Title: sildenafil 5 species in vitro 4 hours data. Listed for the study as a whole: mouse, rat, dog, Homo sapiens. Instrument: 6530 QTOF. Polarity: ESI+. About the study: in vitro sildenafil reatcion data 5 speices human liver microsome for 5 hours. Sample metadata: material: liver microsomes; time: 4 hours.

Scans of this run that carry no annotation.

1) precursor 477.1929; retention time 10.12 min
**Dominant (> 50 %)** 137.0641 269.1006 297.1351 298.1399
**Major (20–50 %)** 140.0803 225.1640 229.1280 270.1066 283.1226 285.0985 291.8132 299.1413 328.1502 347.1164 377.1140
**Minor (5–20 %)** 107.0591 120.0772 120.1123 125.0472 147.0653 152.0809 163.0824 238.1348 264.0903 271.1090 280.1021 296.8687 301.1446 307.1176 312.1474 358.8469 364.0637 365.0367 375.1135 390.1203 406.1643

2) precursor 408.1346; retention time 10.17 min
**Dominant (> 50 %)** 136.0502 281.1047 297.1019
**Major (20–50 %)** 162.0656 225.0737 253.1109 254.1111 265.0868 269.0678 282.1166 293.8000 360.0777 362.0892
**Minor (5–20 %)** 120.0552 145.0487 146.0470 148.0421 185.0674 194.0889 211.0549 218.0697 223.0684 224.0704 237.0773 238.0918 239.1089 240.0663 241.0726 253.0672 266.0851 267.1233 280.0769 284.0894 296.1186 363.0888 390.1146

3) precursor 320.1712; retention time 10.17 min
**Dominant (> 50 %)** 100.0499
**Major (20–50 %)** 202.8937 220.9129 239.1395
**Minor (5–20 %)** 101.0640 110.9010 113.9669 142.9127 148.9609 159.9188 172.1049 172.1461 182.9172 184.9008 200.8385 279.7859
**Trace (≤ 5 %)** 123.0406 191.8664 198.9281 244.8583 252.8549 273.8998 294.3559

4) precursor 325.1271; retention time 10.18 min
**Dominant (> 50 %)** 220.9143
**Major (20–50 %)** 164.8715 171.8595 190.0698 200.9190 202.9099 214.8307
**Minor (5–20 %)** 146.9340 183.0239 194.8680 221.0969 272.0841
**Trace (≤ 5 %)** 144.8872 190.2382 200.9994 204.9056 220.9805 309.1366

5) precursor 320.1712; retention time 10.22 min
**Dominant (> 50 %)** 100.0441 101.0543 202.9087
**Major (20–50 %)** 151.0998 153.9533 176.1122 180.9235 184.9014 186.9365 198.8782 214.8510
**Minor (5–20 %)** 101.9882 102.0932 102.1185 111.8938 141.1018 142.9095 160.9060 174.8411 174.8660 180.9956 193.8090 197.9806 201.9167 203.0795 212.9181 220.9118 224.8307 225.7888
**Trace (≤ 5 %)** 215.1212 217.2774 290.3559

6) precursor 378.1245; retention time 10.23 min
**Dominant (> 50 %)** 123.0410 212.0720 242.0762 256.0905 285.0981
**Major (20–50 %)** 133.0245 140.9147 142.0747 150.0692 152.0871 184.0655 185.0562 197.0689 199.0589 211.0127 214.0573 241.0619 241.1170 269.1035 270.1162
**Minor (5–20 %)** 144.0581 145.0609 156.0514 163.0666 198.0719 200.9473 209.0502 211.0785 213.0774 242.8821 243.0669 259.0879 267.0925 269.3173 321.0505 334.0660

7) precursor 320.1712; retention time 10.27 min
**Dominant (> 50 %)** 100.0500
**Major (20–50 %)** 136.9133 155.0891 171.0754 202.9146
**Minor (5–20 %)** 162.0568 197.8678 200.9138 201.9202 203.1712 217.0590 256.8420
**Trace (≤ 5 %)** 100.1169 102.0854 112.9818 136.9641 150.1853 202.2116 217.1507 244.1618 277.8725 315.3881

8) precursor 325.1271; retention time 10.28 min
**Dominant (> 50 %)** 202.9112
**Major (20–50 %)** 106.9679 109.0989 132.9547 136.8761 209.8593 220.9208 251.8301
**Minor (5–20 %)** 100.0804 109.1296 111.0717 130.9090 132.9910 142.1270 180.9415 180.9722 184.9010 220.1234 265.1672
**Trace (≤ 5 %)** 151.1984 184.9457 224.0360 236.7734 254.0914

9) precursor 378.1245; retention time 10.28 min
**Dominant (> 50 %)** 122.0315 200.0399 240.0624 241.1097 242.0845 285.0985
**Major (20–50 %)** 124.0514 133.0320 135.0128 152.9172 184.0749 199.0460 211.0915 224.0832 228.0685 239.0626 244.0876 269.0992 286.1038 301.8483
**Minor (5–20 %)** 119.0389 122.0696 129.0312 135.0550 168.0666 200.9256 214.1240 232.8551 241.1778 268.1010 283.8307 304.0350 322.0180 322.0443 349.0555 350.0912

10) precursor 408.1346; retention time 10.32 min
**Dominant (> 50 %)** 136.0562 214.8540 226.1045 253.1026 254.0902 281.1098 282.1074 297.0953
**Major (20–50 %)** 134.8936 137.0721 160.0507 162.0656 164.0697 184.0841 185.0875 193.0719 214.9415 250.0920 274.8354 280.0741 310.1432 320.0512
**Minor (5–20 %)** 119.0284 134.9673 160.0775 221.0962 224.0816 225.0769 225.1606 239.0885 240.0586 244.9039 256.8210 278.3083 286.7741 319.0816

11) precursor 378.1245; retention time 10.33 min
**Dominant (> 50 %)** 109.0740 240.0595 242.1031 255.0892
**Major (20–50 %)** 115.0656 122.0389 154.0695 171.0506 172.0460 185.0785 210.0178 213.0757 223.0484 226.0829 227.1216 264.8790 269.0989 277.8046 285.0981 297.1549 321.0415
**Minor (5–20 %)** 103.0559 114.9720 129.0418 156.1376 195.0457 195.1823 200.0886 210.0892 212.0524 214.0785 214.8631 222.8220 271.1071 287.1123 297.8232

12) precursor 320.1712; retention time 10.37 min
**Dominant (> 50 %)** 100.0471
**Major (20–50 %)** 202.9073 220.9188
**Minor (5–20 %)** 100.0011 104.9758 117.9025 118.9193 121.9593 134.8976 151.8956 168.8986 168.9236 180.9649
**Trace (≤ 5 %)** 214.8733 285.8394

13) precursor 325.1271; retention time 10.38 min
**Dominant (> 50 %)** 202.9078
**Major (20–50 %)** 152.9044 220.9149 232.8671
**Minor (5–20 %)** 120.8669 124.0744 158.9327 163.9110 186.9138 206.8936 212.0994 262.1283 266.9788
**Trace (≤ 5 %)** 178.0653 178.0959 181.8975 204.9355 212.1436 228.7389 258.2772 274.1063 297.3443 323.1000

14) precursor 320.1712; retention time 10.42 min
**Dominant (> 50 %)** 100.0453 112.9687 122.9504 136.9276 141.0662 199.9428 202.9110 243.8591 274.8875
**Major (20–50 %)** 118.0858 126.9435 158.9030 171.0673
**Minor (5–20 %)** 102.8984 114.1049 114.1270 118.1248 121.0106 134.0455 200.9192 202.8105 260.2758 289.3553 312.6997

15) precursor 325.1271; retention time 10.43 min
**Dominant (> 50 %)** 202.9084
**Major (20–50 %)** 122.9769 221.1064 250.8690
**Minor (5–20 %)** 133.1003 184.8973 202.7775 220.9127 262.8737 284.1323
**Trace (≤ 5 %)** 191.9301 262.9402 271.9859 289.9690

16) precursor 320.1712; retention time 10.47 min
**Dominant (> 50 %)** 100.0485 203.8930
**Major (20–50 %)** 131.0135 160.9052 202.9164 220.9071
**Minor (5–20 %)** 114.9240 134.8934 159.8997 182.0365 184.8882 186.9893 201.9237 232.1642
**Trace (≤ 5 %)** 134.9229 137.0189 145.8811 236.1763

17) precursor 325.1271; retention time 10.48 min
**Dominant (> 50 %)** 202.9078
**Major (20–50 %)** 115.0613 165.0649 174.8812 211.8656
**Minor (5–20 %)** 105.0620 115.9648 126.8864 129.0196 134.9618 170.8696 186.8985 188.0877 196.9188 202.9970 203.0910 220.0794 244.8846 306.1626 308.1610 321.3069

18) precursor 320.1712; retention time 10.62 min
**Dominant (> 50 %)** 100.0452 112.1080 125.0583 202.9072 222.9164
**Major (20–50 %)** 114.9493 158.9078 166.9581 244.8811
**Minor (5–20 %)** 100.0135 112.1405 123.8545 133.8401 136.9172 158.1139 164.8305 164.8612 203.1284 203.2384 220.0809 240.8466 273.7159 309.0683
**Trace (≤ 5 %)** 140.8911 191.8733 195.0674 206.7999 212.0605 238.8494 244.9616 303.7054

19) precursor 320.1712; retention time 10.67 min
**Dominant (> 50 %)** 100.0471 202.9066
**Major (20–50 %)** 120.0678 120.9527 136.0557
**Minor (5–20 %)** 101.0564 105.1153 125.0765 125.0987 125.1638 143.0692 144.8976 146.9643 172.0627 195.0919 220.9209 232.1241
**Trace (≤ 5 %)** 100.0998 100.9722 129.9025 143.0957 173.9453 184.9211 198.9327 223.1900 232.1598 307.1570

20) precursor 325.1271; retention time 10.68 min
**Dominant (> 50 %)** 192.8636 202.9081
**Major (20–50 %)** 161.0901 220.9212 264.8765
**Minor (5–20 %)** 107.0806 117.0905 147.9058 159.9948 164.8746 180.8619 184.8967 244.8812
**Trace (≤ 5 %)** 244.9751 262.8697 264.9925 276.1193 290.8269

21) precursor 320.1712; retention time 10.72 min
**Dominant (> 50 %)** 100.0472 247.0939
**Major (20–50 %)** 101.0576 118.0718 125.0567 198.9337 202.9087
**Minor (5–20 %)** 102.9426 126.0945 126.1208 134.8934 141.0473 165.1861 178.8839 184.9727 189.9344 190.0962 203.9243 214.1693 214.8619 218.8626 220.9157 242.8562 278.2344 297.2456 302.0118
**Trace (≤ 5 %)** 145.9436 205.2061 209.1777 263.0136 285.3170

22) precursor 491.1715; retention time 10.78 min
**Dominant (> 50 %)** 281.1041
**Major (20–50 %)** 202.0865 236.0795 282.1164 283.1070 309.1390 310.1425 311.1408 327.1398
**Minor (5–20 %)** 162.1081 164.0752 164.1101 202.1212 236.1252 254.1185 271.1066 271.8182 274.2649 278.8961 292.1416 295.1028 297.0974 312.2621 329.9374 359.0946 375.1116 464.2177
**Trace (≤ 5 %)** 281.1935 292.2167 325.1232 325.1996 342.7070 369.7628 370.3940 375.2289 402.1107

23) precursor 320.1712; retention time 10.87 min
**Dominant (> 50 %)** 100.0497
**Major (20–50 %)** 190.8527 198.9251 202.9077 244.8896
**Minor (5–20 %)** 101.0480 123.0817 149.0988 198.2545 202.9543 231.9083 243.1087 302.0069
**Trace (≤ 5 %)** 120.0364 151.1586 161.1471 164.0670 176.9899 197.9629 221.7662 243.1642 269.1720

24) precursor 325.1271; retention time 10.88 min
**Dominant (> 50 %)** 128.0577 207.0658 220.9130
**Major (20–50 %)** 150.0875 176.8864 202.9116 204.8702
**Minor (5–20 %)** 117.0735 137.9386 142.9197 157.8941 170.8706 184.8763 207.1376 220.9691 264.8765
**Trace (≤ 5 %)** 142.9779 171.0470 201.9309 221.0911 286.2654

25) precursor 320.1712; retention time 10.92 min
**Dominant (> 50 %)** 100.0459
**Major (20–50 %)** 105.0780 162.8418 202.9097 220.9144
**Minor (5–20 %)** 129.9645 130.0264 133.1013 140.9538 162.8992 174.7957 198.9234 198.9548 202.9632 220.9975 273.1878
**Trace (≤ 5 %)** 108.0752 133.1287 140.0666 175.9480 203.0794 209.0700

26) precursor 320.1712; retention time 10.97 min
**Dominant (> 50 %)** 100.0481
**Major (20–50 %)** 118.0890 125.1021 140.9539 160.9511 202.9108
**Minor (5–20 %)** 112.1068 136.9641 178.9694 188.9071 198.9255 200.9023 257.8224
**Trace (≤ 5 %)** 100.8802 101.0544 117.0191 168.9045 188.0558 205.8716 220.7423 228.0309

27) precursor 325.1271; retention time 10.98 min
**Dominant (> 50 %)** 202.9072
**Major (20–50 %)** 144.0619 166.9628 178.9467
**Minor (5–20 %)** 100.0363 118.9311 172.8636 201.0998 201.1766 206.8832 220.9279
**Trace (≤ 5 %)** 151.0917 200.2018 261.2664 290.0163

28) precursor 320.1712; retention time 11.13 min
**Dominant (> 50 %)** 100.0462 202.9015 220.9202
**Major (20–50 %)** 111.0453 116.9914 155.0853 158.9167 171.0427 200.9228 214.8483 258.8884
**Minor (5–20 %)** 102.0758 118.9176 134.8897 155.9447 157.0027 161.1035 171.8942 218.8606 244.7690 251.1510 258.9894 286.8120 302.8083
**Trace (≤ 5 %)** 187.7734 200.9653 244.0172 300.2353

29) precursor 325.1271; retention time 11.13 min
**Dominant (> 50 %)** 164.8701 202.9063
**Minor (5–20 %)** 112.9816 121.8811 130.9092 155.0138 176.8999 184.8944 186.8958 194.8726 220.9594 314.0171
**Trace (≤ 5 %)** 107.0504 135.1812 181.7832 188.0336 202.9666 220.9170 222.2502 232.8800 239.8145 240.7731 310.0129

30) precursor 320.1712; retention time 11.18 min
**Dominant (> 50 %)** 100.0500 202.9067
**Major (20–50 %)** 161.8937 186.9081 242.9122
**Minor (5–20 %)** 100.0779 100.1026 101.0524 103.9802 142.9527 197.9242 198.9812 201.2301 220.9275 226.2175
**Trace (≤ 5 %)** 129.0361 147.9071

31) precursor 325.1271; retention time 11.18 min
**Dominant (> 50 %)** 202.9031 232.9136
**Major (20–50 %)** 120.8891 180.9370 188.9118
**Minor (5–20 %)** 123.1230 142.9985 155.8769 155.9145 158.8806 176.8927 203.1864 205.9670 220.9211 227.0077 263.8697 272.0630 286.2170 294.9799 316.0594

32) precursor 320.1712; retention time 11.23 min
**Dominant (> 50 %)** 100.0428 125.0575 202.9101
**Major (20–50 %)** 130.9769 136.0614 205.0987 213.8566 222.8871
**Minor (5–20 %)** 113.9630 114.9435 122.0784 165.0974 202.9949 215.8672 217.9867 269.1156 270.1025 275.0074 276.8951 282.2488 299.8772 301.1917 302.7577 305.1136 316.9454

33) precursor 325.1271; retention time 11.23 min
**Dominant (> 50 %)** 202.9068
**Major (20–50 %)** 172.8560 246.8705 264.8784 303.7856
**Minor (5–20 %)** 112.9717 132.8950 138.9601 171.0155 171.0420 172.8922 180.9823 194.8667 197.8685 200.9097 203.0221 204.9179 208.9075 220.9198 308.2406
**Trace (≤ 5 %)** 149.8827 179.9879 194.8037 229.8481 232.9862 251.1138 264.9706 311.7136

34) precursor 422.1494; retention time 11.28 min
**Dominant (> 50 %)** 269.1044
**Major (20–50 %)** 172.0527 240.0629 241.1055 270.1100
**Minor (5–20 %)** 136.0854 145.0484 152.0812 157.0746 170.0541 183.0608 188.0689 193.0386 200.0706 212.0762 226.0472 240.1132 242.0836 252.0698 256.1254 264.0929 269.0381 269.9449 271.0868 276.8531 278.8083 285.1107 298.1383 308.0709 314.1224 322.0355 333.0863 350.1559 351.0858 381.1099
**Trace (≤ 5 %)** 197.0414

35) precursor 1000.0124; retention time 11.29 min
**Dominant (> 50 %)** 270.7878 270.8534 765.0455
**Major (20–50 %)** 270.8859 270.9883 277.8367 625.9178 658.9379 800.5497
**Minor (5–20 %)** 149.9200 170.9272 226.2450 269.1062 277.8915 315.8966 356.7258 362.7299 380.1716 384.4362 394.2202 426.1291 503.2690 530.0779 570.6141 612.5444 672.3657 675.7842 708.9834 722.0878 751.4088 828.5458 978.1572

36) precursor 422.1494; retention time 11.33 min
**Dominant (> 50 %)** 269.1081
**Major (20–50 %)** 152.0792 213.0649 213.1048 223.0649 239.0581 241.1133 242.0804 242.1076 268.0943 285.0988 286.1006 351.0688 352.0738
**Minor (5–20 %)** 130.0357 132.0770 136.0492 169.0485 172.0643 184.0590 186.0922 191.0525 200.0536 224.0853 226.0888 232.8655 240.0711 243.0584 252.9672 255.0851 267.0820 270.1077 270.7856 283.1175 305.0157 344.8488

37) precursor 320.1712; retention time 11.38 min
**Dominant (> 50 %)** 202.9090
**Major (20–50 %)** 120.9930 149.0555
**Minor (5–20 %)** 100.0447 100.0785 101.0297 102.0160 103.0548 103.0738 120.9545 134.8965 141.8883 144.9103 147.1110 156.0723 156.1059 171.0622 180.9323 186.9011 196.9429 198.9404 203.7882 204.9191 215.2145 304.1146
**Trace (≤ 5 %)** 123.1624 132.0776 226.2001 230.2232 254.0944 263.0926 269.0640 278.3210 279.0281 297.3147

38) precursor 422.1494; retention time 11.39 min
**Dominant (> 50 %)** 269.1028
**Major (20–50 %)** 240.0606 242.0702 270.1008
**Minor (5–20 %)** 112.0554 146.0506 156.0711 163.0195 178.0849 190.9229 212.0684 213.0812 241.1137 259.1122 264.1069 275.1565 285.1117 286.0498 286.7827 297.1425 298.1485 351.0757 417.9261
**Trace (≤ 5 %)** 108.0355 160.0734 185.0697 199.0292 268.0932 275.0657 297.1958 332.7815 352.0896 356.8072 368.9606

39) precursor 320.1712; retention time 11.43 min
**Dominant (> 50 %)** 100.0483 202.9007
**Major (20–50 %)** 119.0852 128.9433 150.0935 196.0903
**Minor (5–20 %)** 101.0512 117.0274 125.0624 136.9226 142.9414 220.9175 245.0752 256.7348 262.8493 272.7304
**Trace (≤ 5 %)** 101.0067 119.1414 125.0936 139.0286 145.9571 160.8771 206.8741 243.9829 264.8596 268.3086 290.0744 294.7040 302.0622 310.7273

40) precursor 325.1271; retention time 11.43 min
**Dominant (> 50 %)** 136.9365 150.9166 202.9126 301.0360
**Major (20–50 %)** 158.9834 182.8615 184.8884 204.8957
**Minor (5–20 %)** 117.0324 126.8734 140.9726 151.9585 184.0813 193.8517 203.2255 214.8654 235.0252 264.8789 301.0968 301.2560 304.2245
